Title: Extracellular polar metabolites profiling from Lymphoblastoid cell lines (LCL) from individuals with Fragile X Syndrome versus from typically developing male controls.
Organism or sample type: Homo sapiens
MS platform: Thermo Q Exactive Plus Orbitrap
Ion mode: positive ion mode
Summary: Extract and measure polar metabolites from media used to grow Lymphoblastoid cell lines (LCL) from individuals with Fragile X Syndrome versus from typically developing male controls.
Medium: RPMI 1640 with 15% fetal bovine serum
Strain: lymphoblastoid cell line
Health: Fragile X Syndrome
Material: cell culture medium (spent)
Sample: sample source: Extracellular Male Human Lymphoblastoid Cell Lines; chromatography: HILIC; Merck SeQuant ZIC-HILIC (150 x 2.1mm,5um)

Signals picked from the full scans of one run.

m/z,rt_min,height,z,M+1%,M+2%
260.053,9.32,4.4e4,-,-,-
360.149,9.32,4.3e4,-,-,-
121.040,9.32,3.5e4,-,-,-
150.112,9.32,3.4e4,-,-,-
304.027,9.34,2.7e5,1,20,23
306.976,9.34,1.6e5,-,-,-
525.004,9.34,6.6e4,-,-,-
190.119,9.34,6.2e4,-,-,-
324.974,9.34,5.3e4,-,-,-
236.073,9.34,3.9e4,-,-,-
213.094,9.34,3.4e4,-,-,-
188.110,9.34,3.2e4,-,-,-
298.946,9.37,1.4e5,-,-,-
250.945,9.37,6.7e4,-,-,-
300.968,9.37,4.3e4,-,-,-
160.181,9.37,4.0e4,-,-,-
912.664,9.37,3.7e4,-,-,-
188.107,9.37,2.6e4,-,-,-
337.977,9.39,3.6e5,-,-,-
296.106,9.39,1.6e5,-,-,-
536.974,9.39,1.5e5,1,31,58
326.008,9.39,1.3e5,-,-,-
503.022,9.39,1.0e5,-,-,-
525.019,9.39,6.1e4,-,-,-
133.097,9.39,5.5e4,-,-,-
254.956,9.39,5.1e4,-,-,-
300.943,9.39,3.8e4,-,-,-
278.987,9.41,3.6e5,-,-,-
151.983,9.41,3.3e5,-,-,-
296.950,9.41,3.1e5,-,-,-
339.972,9.41,1.8e5,-,-,-
279.154,9.41,9.8e4,-,-,-
558.956,9.41,9.6e4,-,-,-
120.011,9.41,9.2e4,-,-,-
252.960,9.41,8.3e4,-,-,-
287.016,9.41,6.3e4,-,-,-
519.370,9.41,5.9e4,-,-,-
338.974,9.41,5.2e4,-,-,-
318.932,9.41,4.5e4,-,-,-
110.097,9.41,3.5e4,-,-,-
